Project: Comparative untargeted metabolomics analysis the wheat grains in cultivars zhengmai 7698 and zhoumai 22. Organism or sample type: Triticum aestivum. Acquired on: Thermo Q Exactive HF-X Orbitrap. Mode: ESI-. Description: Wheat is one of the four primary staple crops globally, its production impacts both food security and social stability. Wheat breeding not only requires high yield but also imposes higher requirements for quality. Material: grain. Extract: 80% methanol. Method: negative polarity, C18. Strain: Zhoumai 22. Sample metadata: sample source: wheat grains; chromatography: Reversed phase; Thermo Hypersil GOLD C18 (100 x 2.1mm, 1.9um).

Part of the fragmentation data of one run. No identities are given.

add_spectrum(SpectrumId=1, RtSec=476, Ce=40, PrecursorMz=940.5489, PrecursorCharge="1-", ions={
    138.950: 20,
    221.742: 39,
    300.934: 19,
    300.992: 100,
    327.709: 20,
    710.381: 20,
    833.752: 20
})

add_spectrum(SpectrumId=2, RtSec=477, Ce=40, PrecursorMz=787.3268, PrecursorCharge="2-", ions={
    109.749: 19,
    112.073: 19,
    135.551: 18,
    147.162: 22,
    148.191: 20,
    183.513: 18,
    216.914: 39,
    216.934: 66,
    216.954: 50,
    216.975: 35,
    248.740: 21,
    265.149: 100,
    267.831: 23,
    300.961: 41,
    301.012: 92,
    333.134: 27,
    404.484: 21,
    709.999: 25,
    766.275: 24,
    1165.995: 25
})

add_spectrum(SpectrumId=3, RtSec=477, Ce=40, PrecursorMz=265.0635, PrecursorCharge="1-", ions={
    96.959: 100
})

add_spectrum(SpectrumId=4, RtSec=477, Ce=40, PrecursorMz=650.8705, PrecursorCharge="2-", ions={
    96.959: 32,
    105.033: 16,
    159.746: 14,
    174.955: 40,
    249.879: 18,
    265.148: 100,
    300.971: 82,
    301.015: 69,
    333.135: 20,
    509.871: 16,
    710.989: 45
})

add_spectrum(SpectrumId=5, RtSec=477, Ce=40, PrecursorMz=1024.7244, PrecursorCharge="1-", ions={
    78.959: 5,
    96.959: 57,
    215.903: 45,
    265.148: 100,
    301.010: 10,
    323.229: 6,
    391.716: 6,
    502.088: 6
})

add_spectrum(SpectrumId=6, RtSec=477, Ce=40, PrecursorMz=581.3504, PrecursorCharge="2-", ions={
    92.314: 2,
    96.959: 32,
    104.953: 5,
    112.985: 4,
    172.915: 2,
    224.583: 2,
    240.931: 5,
    265.148: 100,
    300.998: 16,
    308.918: 5,
    377.166: 3,
    541.008: 2,
    561.010: 3,
    581.353: 4,
    710.702: 5
})

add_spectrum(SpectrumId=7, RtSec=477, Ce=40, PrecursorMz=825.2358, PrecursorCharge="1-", ions={
    71.942: 16,
    94.998: 16,
    300.997: 100,
    308.206: 21,
    471.755: 21,
    499.425: 19
})

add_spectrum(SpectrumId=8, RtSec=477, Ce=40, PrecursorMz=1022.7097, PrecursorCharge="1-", ions={
    96.959: 39,
    165.147: 19,
    221.752: 29,
    265.148: 100,
    300.985: 98,
    301.043: 20,
    350.125: 21,
    416.447: 20,
    435.265: 19,
    711.735: 30
})

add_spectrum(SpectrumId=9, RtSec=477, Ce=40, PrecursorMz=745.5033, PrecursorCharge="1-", ions={
    78.958: 24,
    152.995: 17,
    159.175: 3,
    171.009: 3,
    255.233: 51,
    256.239: 6,
    279.201: 4,
    279.233: 100,
    281.248: 18,
    282.256: 13,
    300.983: 25,
    352.019: 3,
    391.228: 4,
    542.715: 4,
    710.272: 9,
    740.084: 3,
    745.505: 22
})

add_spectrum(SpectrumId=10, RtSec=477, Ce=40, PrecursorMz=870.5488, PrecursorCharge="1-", ions={
    162.196: 14,
    216.864: 15,
    216.888: 17,
    216.916: 40,
    216.937: 50,
    216.957: 37,
    216.981: 16,
    241.158: 16,
    300.958: 16,
    300.998: 100,
    357.955: 17,
    369.351: 16,
    430.139: 16,
    483.890: 17,
    710.246: 20
})

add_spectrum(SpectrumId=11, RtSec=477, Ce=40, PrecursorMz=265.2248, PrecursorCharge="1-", ions={
    96.959: 100
})

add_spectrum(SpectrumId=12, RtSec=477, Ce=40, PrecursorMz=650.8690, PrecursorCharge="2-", ions={
    96.208: 8,
    96.959: 16,
    146.959: 15,
    174.955: 32,
    215.461: 100,
    242.941: 13,
    265.148: 38,
    300.984: 33,
    301.017: 10,
    513.621: 9,
    837.197: 10
})
